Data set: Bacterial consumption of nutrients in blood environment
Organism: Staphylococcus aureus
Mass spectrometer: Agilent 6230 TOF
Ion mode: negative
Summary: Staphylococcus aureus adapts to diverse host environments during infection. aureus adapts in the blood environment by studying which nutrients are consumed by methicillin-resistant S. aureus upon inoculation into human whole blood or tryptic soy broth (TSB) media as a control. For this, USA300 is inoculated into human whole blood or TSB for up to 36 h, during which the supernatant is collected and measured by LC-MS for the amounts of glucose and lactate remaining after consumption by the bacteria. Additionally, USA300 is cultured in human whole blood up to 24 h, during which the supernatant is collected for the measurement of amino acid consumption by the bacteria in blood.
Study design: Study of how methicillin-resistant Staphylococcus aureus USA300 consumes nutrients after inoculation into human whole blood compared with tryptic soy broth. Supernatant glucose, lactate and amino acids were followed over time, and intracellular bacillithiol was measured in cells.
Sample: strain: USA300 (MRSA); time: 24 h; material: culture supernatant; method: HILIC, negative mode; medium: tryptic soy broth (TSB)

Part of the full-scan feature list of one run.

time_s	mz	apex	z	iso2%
1184	174.981	5.4e3	-	-
1185	1037.995	7.1e3	-	-
1185	222.874	5.3e3	-	-
1189	265.856	7.4e3	-	-
1190	111.883	7.6e3	-	-
1192	111.875	8.2e3	-	-
1198	254.956	5.5e3	-	-
1204	90.149	9.7e3	-	-
1205	267.850	5.2e3	-	-
1206	1021.651	8.4e3	-	-
1206	212.843	6.8e3	-	-
1206	211.934	6.2e3	-	-
1207	222.876	5.9e3	-	-
1217	1022.788	6.5e3	-	-
1218	366.913	5.4e3	-	-
1221	357.005	6.7e3	-	-
1222	212.931	5.5e3	-	-
1223	211.931	6.1e3	-	-
1223	366.918	5.2e3	-	-
1225	296.905	7.7e3	-	-
1225	346.894	5.5e3	-	-
1228	90.153	9.4e3	-	-
1234	296.904	6.7e3	-	-
1235	414.966	7.7e3	-	-
1237	212.841	6.4e3	-	-
1242	111.883	7.5e3	-	-
1242	1038.002	6.7e3	-	-
1242	222.872	6.0e3	-	-
1243	90.144	9.5e3	-	-
1245	90.152	9.7e3	-	-
1245	296.905	7.6e3	-	-
1250	1022.793	5.5e3	-	-
1251	366.917	5.9e3	-	-
1252	174.981	5.6e3	-	-
1253	111.887	7.9e3	-	-
1255	265.856	7.4e3	-	-
1257	137.008	6.1e3	-	-
1259	336.789	6.2e3	-	-
1260	254.958	5.5e3	-	-
1263	346.893	5.5e3	-	-
1264	1022.799	5.4e3	-	-
1265	90.147	9.2e3	-	-
1272	111.877	8.2e3	-	-
1281	222.874	5.4e3	-	-
1286	289.947	6.2e3	-	-
1289	90.152	1.0e4	-	-
1292	222.871	5.5e3	-	-
1294	212.842	6.7e3	-	-
1295	346.898	5.5e3	-	-
1300	222.874	5.6e3	-	-
1303	289.945	5.2e3	-	-
1308	111.888	7.8e3	-	-
1310	366.918	6.7e3	-	-
1310	174.983	5.4e3	-	-
1311	265.856	7.2e3	-	-
1311	289.945	5.7e3	-	-
1311	254.957	5.4e3	-	-
1312	296.902	7.4e3	-	-
1321	90.156	9.8e3	-	-
1322	174.984	5.4e3	-	-
1323	1021.662	8.6e3	-	-
1323	137.008	6.2e3	-	-
1329	111.887	7.3e3	-	-
1331	296.910	6.7e3	-	-
1336	489.020	5.2e3	-	-
1337	296.905	7.5e3	-	-
1338	1022.792	5.6e3	-	-
1339	357.005	7.3e3	-	-
1339	212.928	7.2e3	-	-
1340	111.881	7.8e3	-	-
1342	1021.662	8.4e3	-	-
1342	265.856	6.1e3	-	-
1350	296.906	7.3e3	-	-
1351	1021.644	8.4e3	-	-
1359	90.154	9.8e3	-	-
1360	1021.660	8.7e3	-	-
1365	90.148	9.5e3	-	-
1366	174.982	5.2e3	-	-
1368	489.024	6.0e3	-	-
1370	1038.001	7.4e3	-	-
1370	212.933	5.5e3	-	-
1372	1035.786	6.8e3	-	-
1380	357.005	6.7e3	-	-
1381	1022.796	5.4e3	-	-
1382	212.929	7.3e3	-	-
1387	212.932	6.6e3	-	-
1389	174.983	5.3e3	-	-
1393	1022.780	5.6e3	-	-
1395	280.828	5.6e3	-	-
1396	489.025	6.2e3	-	-
1402	90.147	9.8e3	-	-
1405	1021.657	8.3e3	-	-
1405	296.905	7.7e3	-	-
1420	346.902	5.3e3	-	-
1423	212.930	6.4e3	-	-
